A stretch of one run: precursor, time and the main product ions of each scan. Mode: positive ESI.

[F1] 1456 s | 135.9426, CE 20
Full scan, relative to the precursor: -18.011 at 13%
55.016=100.00;
62.730=33.33;
68.046=33.33;
79.438=33.33;
83.012=33.33;
97.152=33.33;
119.476=33.33

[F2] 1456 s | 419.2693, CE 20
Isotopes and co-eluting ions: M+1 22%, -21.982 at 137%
46.064=90.19;
49.052=14.76;
83.029=14.76;
88.103=14.76;
158.875=14.76;
198.072=14.76;
206.875=14.76;
249.051=14.76;
261.162=14.76;
272.881=85.25;
274.884=70.51;
283.908=62.30;
289.013=44.26;
333.894=70.51;
334.080=14.76;
363.183=14.76;
388.931=14.76;
400.950=14.76;
419.271=100.00

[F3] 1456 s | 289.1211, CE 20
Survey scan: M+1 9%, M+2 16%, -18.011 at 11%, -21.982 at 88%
55.932=15.66;
87.958=10.85;
119.083=49.39;
155.812=10.85;
159.129=10.85;
185.001=43.38;
250.004=10.85;
279.116=10.85;
289.120=100.00

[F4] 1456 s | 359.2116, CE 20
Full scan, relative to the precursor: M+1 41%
41.039=91.50;
55.980=19.15;
97.996=19.15;
114.957=80.86;
149.900=97.85;
174.978=100.00;
203.980=70.21;
304.688=19.15

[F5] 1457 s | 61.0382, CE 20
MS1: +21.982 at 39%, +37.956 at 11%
43.983=100.00

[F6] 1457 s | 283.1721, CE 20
43.018=16.59;
43.959=4.03;
44.012=27.34;
45.033=100.00;
45.040=31.40;
55.054=16.14;
55.934=27.34;
57.069=26.90;
67.054=23.77;
69.069=17.04;
76.264=4.03;
83.618=4.03;
86.634=4.03;
89.060=21.52;
93.263=4.03;
119.418=4.03;
153.719=4.03;
170.321=4.03;
173.637=4.03;
235.104=4.03

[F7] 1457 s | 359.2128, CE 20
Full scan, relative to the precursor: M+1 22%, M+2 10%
40.954=8.65;
45.033=41.36;
49.059=8.65;
73.026=39.43;
192.828=8.65;
192.926=35.57;
210.001=30.76;
212.977=8.65;
273.780=8.65;
273.910=8.65;
278.088=8.65;
338.161=8.65;
359.212=100.00

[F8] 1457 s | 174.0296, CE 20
77.979=100.00;
93.529=100.00;
99.032=100.00;
114.338=100.00;
153.237=100.00

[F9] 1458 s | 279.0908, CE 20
56.942=100.00;
72.936=32.28;
93.068=26.59;
114.984=32.91;
117.933=37.35;
128.001=24.05;
130.976=19.62;
135.946=39.23;
136.953=16.46;
142.978=23.41;
145.030=29.13;
148.984=26.59;
149.878=5.70;
153.953=23.41;
158.972=23.41;
160.964=12.02;
160.988=31.64;
163.975=23.41;
168.170=5.70;
173.078=22.16;
174.004=36.08;
176.983=41.77;
179.036=31.64;
188.011=5.70;
189.977=18.36;
211.969=5.70;
236.035=24.68;
236.895=6.33;
279.087=17.72

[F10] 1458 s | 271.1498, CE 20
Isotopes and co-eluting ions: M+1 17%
59.937=31.47;
120.951=100.00;
133.910=64.79;
141.019=16.66;
146.876=16.66;
150.912=70.36;
152.908=87.06;
174.980=77.78;
179.845=16.66;
194.988=55.57;
219.188=16.66;
228.228=16.66;
254.242=61.13;
255.250=62.94

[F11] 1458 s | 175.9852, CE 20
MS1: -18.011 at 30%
59.962=25.71;
122.140=25.71;
150.078=25.71;
174.060=100.00

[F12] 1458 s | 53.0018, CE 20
40.335=100.00;
44.408=100.00

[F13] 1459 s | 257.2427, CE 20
43.053=100.00;
93.126=15.00;
95.032=15.00;
107.880=15.00;
111.077=48.34;
153.832=15.00;
158.040=15.00;
169.835=15.00;
238.839=15.00;
244.729=15.00

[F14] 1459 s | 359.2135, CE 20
57.070=44.26;
61.039=68.85;
108.856=14.76;
170.024=100.00;
201.862=18.03;
203.090=14.76;
225.176=14.76;
240.007=14.76;
270.203=14.76;
319.854=67.24;
330.205=24.58;
347.731=14.76

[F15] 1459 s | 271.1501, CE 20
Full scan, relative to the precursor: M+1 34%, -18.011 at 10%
40.970=100.00;
42.923=15.52;
104.032=15.52;
104.957=63.77;
111.021=74.12;
172.994=60.35;
203.935=36.21;
216.164=15.52;
223.749=15.52;
254.241=70.70;
255.120=15.52;
255.252=68.95;
255.289=29.32

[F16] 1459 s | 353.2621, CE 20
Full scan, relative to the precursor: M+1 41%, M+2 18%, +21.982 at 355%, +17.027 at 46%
41.042=34.30;
61.039=100.00;
78.914=8.83;
82.941=8.83;
109.866=9.80;
141.041=8.83;
186.926=47.07;
207.135=53.91;
231.882=11.77;
271.087=8.83;
303.819=8.83;
330.345=8.83;
333.741=8.83;
337.976=8.83

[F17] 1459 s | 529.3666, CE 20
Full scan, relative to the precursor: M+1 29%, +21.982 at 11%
42.995=17.65;
46.064=64.70;
85.097=72.56;
172.946=17.65;
211.116=80.37;
250.094=17.65;
262.809=49.02;
276.936=17.65;
291.224=100.00;
313.853=17.65;
362.252=17.65;
405.011=17.65;
411.403=17.65;
518.323=17.65;
523.057=17.65

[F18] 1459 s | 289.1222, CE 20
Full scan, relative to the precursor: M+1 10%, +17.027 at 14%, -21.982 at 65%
154.109=33.33;
179.944=33.33;
192.821=33.33;
203.991=33.33;
209.824=33.33;
224.179=33.33;
246.989=100.00

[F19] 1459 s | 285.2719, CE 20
57.083=100.00;
80.918=19.15;
173.016=51.07;
256.293=19.15;
279.032=19.15

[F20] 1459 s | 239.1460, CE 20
40.790=2.43;
43.959=2.43;
45.033=100.00;
45.608=2.43;
46.065=11.35;
48.797=2.43;
57.069=17.57;
59.047=16.76;
67.055=10.81;
84.478=2.43;
89.056=9.46;
102.020=2.43;
110.697=2.43;
115.952=9.19;
128.716=2.43;
157.563=2.43;
160.985=6.76;
177.991=11.89;
179.104=9.73;
201.895=2.43;
216.756=2.43

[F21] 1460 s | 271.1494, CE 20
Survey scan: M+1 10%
45.642=14.06;
65.132=14.06;
65.679=14.06;
65.940=90.62;
89.063=100.00;
97.835=14.06;
99.245=14.06;
100.539=14.06;
128.299=14.06;
147.373=14.06;
176.336=14.06;
247.098=46.88

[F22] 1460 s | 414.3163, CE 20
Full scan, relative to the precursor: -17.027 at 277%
44.056=56.88;
45.032=100.00;
46.037=50.98;
47.046=8.83;
57.087=8.83;
63.039=45.09;
112.900=8.83;
119.083=39.21;
133.083=59.81;
194.996=35.30;
209.115=38.23;
210.115=33.33;
227.124=50.98;
238.820=8.83;
242.174=8.83;
308.943=35.30;
316.850=41.19;
324.888=39.21;
371.306=8.83;
397.295=27.44

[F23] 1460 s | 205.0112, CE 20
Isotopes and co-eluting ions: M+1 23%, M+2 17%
56.025=61.43;
56.942=92.97;
83.894=15.78;
129.069=15.78;
135.076=100.00;
146.980=70.17

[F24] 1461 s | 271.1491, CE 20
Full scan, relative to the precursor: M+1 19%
43.054=100.00;
55.934=24.27;
61.940=6.62;
90.898=6.62;
104.113=6.62;
129.155=7.35;
138.959=11.77;
188.144=6.62;
190.831=6.62;
198.992=32.35;
199.082=6.62;
254.244=29.42

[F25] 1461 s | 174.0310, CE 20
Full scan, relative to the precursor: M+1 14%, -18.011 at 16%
55.932=100.00;
71.799=33.33;
80.974=33.33;
95.621=33.33;
131.610=33.33;
157.527=33.33;
162.742=33.33

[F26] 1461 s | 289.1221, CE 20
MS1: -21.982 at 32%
53.938=65.92;
111.144=20.46;
151.935=90.92;
163.111=100.00;
177.984=72.71;
216.973=88.62;
229.951=63.62;
239.909=20.46;
258.970=20.46;
265.923=61.38

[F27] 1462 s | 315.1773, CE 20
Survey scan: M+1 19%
43.064=71.44;
45.032=100.00;
61.038=87.50;
70.981=16.08;
71.950=83.94;
90.082=16.08;
92.016=16.08;
109.883=16.08;
146.145=16.08;
161.989=16.08;
185.146=25.00;
195.111=16.08;
217.824=53.56;
237.937=42.85;
257.266=50.00;
258.247=78.56;
260.018=16.08;
276.246=16.08;
291.734=16.08;
304.712=16.08

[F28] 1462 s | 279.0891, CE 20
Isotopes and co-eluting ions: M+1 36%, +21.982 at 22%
49.924=7.03;
53.037=44.53;
55.936=30.47;
56.942=32.81;
69.068=25.78;
70.944=39.06;
94.054=7.03;
97.930=25.78;
102.944=30.47;
105.032=31.25;
114.978=31.25;
118.942=100.00;
123.114=28.12;
123.911=7.03;
128.059=36.72;
128.936=26.56;
135.942=37.50;
141.983=40.62;
153.953=24.22;
158.971=17.19;
163.969=25.78;
168.984=7.03;
176.983=29.69;
178.973=25.00;
199.118=27.34;
201.043=50.00;
265.012=21.09;
267.320=7.03;
279.087=17.19

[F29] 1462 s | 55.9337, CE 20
55.933=100.00

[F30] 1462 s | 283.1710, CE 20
41.037=16.72;
42.632=2.89;
45.033=100.00;
45.464=2.89;
51.801=2.89;
51.999=2.89;
55.017=11.90;
55.053=16.72;
57.065=7.40;
59.263=2.89;
60.497=2.89;
92.520=2.89;
97.598=2.89;
113.392=2.89;
121.073=2.89;
133.080=16.39;
146.914=18.65;
159.871=2.89;
160.412=2.89;
167.098=2.89;
193.586=2.89;
206.441=2.89

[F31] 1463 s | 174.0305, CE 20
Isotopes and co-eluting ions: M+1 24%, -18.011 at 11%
44.580=16.98;
57.582=16.98;
65.720=16.98;
69.351=16.98;
72.385=16.98;
77.565=16.98;
90.560=16.98;
90.950=100.00;
109.782=16.98;
119.020=16.98;
142.055=16.98;
166.590=16.98;
171.231=16.98

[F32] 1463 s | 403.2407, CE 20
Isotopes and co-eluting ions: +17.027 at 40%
79.079=8.65;
113.906=8.65;
140.978=8.65;
142.020=32.69;
169.839=8.65;
241.724=8.65;
243.290=8.65;
276.126=8.65;
347.279=8.65;
354.120=8.65;
361.750=8.65;
386.406=8.65;
403.237=100.00

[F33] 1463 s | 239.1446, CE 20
44.159=9.58;
45.033=100.00;
46.082=10.64;
47.379=9.58;
57.696=9.58;
60.235=9.58;
60.947=19.15;
73.027=44.68;
88.821=9.58;
111.894=9.58;
117.972=45.75;
119.294=9.58;
138.089=43.63;
143.377=9.58;
144.629=9.58;
145.945=17.02;
159.955=9.58;
165.127=39.36;
177.965=51.07;
179.974=37.23;
190.918=9.58;
219.952=9.58

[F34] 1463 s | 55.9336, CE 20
42.865=6.77;
44.353=6.77;
53.865=6.77;
55.935=100.00

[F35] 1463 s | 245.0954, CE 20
41.907=23.68;
43.053=39.48;
93.907=23.68;
121.852=23.68;
127.961=23.68;
148.833=23.68;
157.101=23.68;
226.250=100.00;
234.872=23.68

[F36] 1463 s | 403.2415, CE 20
42.046=9.00;
74.047=9.00;
81.070=9.00;
145.174=9.00;
183.197=9.00;
193.118=9.00;
193.179=9.00;
196.206=9.00;
224.808=9.00;
228.898=9.00;
236.847=9.00;
250.302=9.00;
250.867=9.00;
289.034=9.00;
368.091=9.00;
397.132=9.00;
399.717=9.00;
403.240=100.00

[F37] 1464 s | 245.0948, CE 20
57.072=74.56;
63.049=16.37;
66.982=16.37;
71.087=100.00;
129.037=16.37;
145.031=34.55;
197.913=16.37

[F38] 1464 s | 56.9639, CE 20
55.933=100.00;
56.679=18.37

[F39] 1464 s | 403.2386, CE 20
90.085=11.84;
92.018=11.84;
169.991=51.32;
187.989=53.96;
208.251=11.84;
223.014=42.11;
249.269=11.84;
249.845=11.84;
283.259=40.80;
312.822=46.04;
331.170=48.68;
361.289=11.84;
403.243=100.00

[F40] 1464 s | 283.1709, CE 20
43.017=85.69;
43.055=63.62;
45.033=100.00;
46.043=20.78;
46.076=44.17;
57.069=67.53;
59.048=50.63;
71.084=48.05;
73.029=48.05;
111.079=46.75;
117.069=77.93;
163.145=46.75;
167.142=58.45;
192.958=72.71;
222.082=24.67;
246.192=61.04

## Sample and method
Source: Homo sapiens
MS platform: Bruker TIMS tof MS
Preparation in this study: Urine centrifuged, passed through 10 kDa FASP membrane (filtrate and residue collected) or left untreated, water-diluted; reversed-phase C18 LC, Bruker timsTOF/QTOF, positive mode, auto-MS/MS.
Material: urine
Extract: FASP filtrate
Sample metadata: factor: Metabolite peak Area; chromatography: Reversed phase; Bruker Intensity Solo 1.8 C18-2 (2.1 × 100 mm 1.8 μm 90 Å); sample source: Urine
Title: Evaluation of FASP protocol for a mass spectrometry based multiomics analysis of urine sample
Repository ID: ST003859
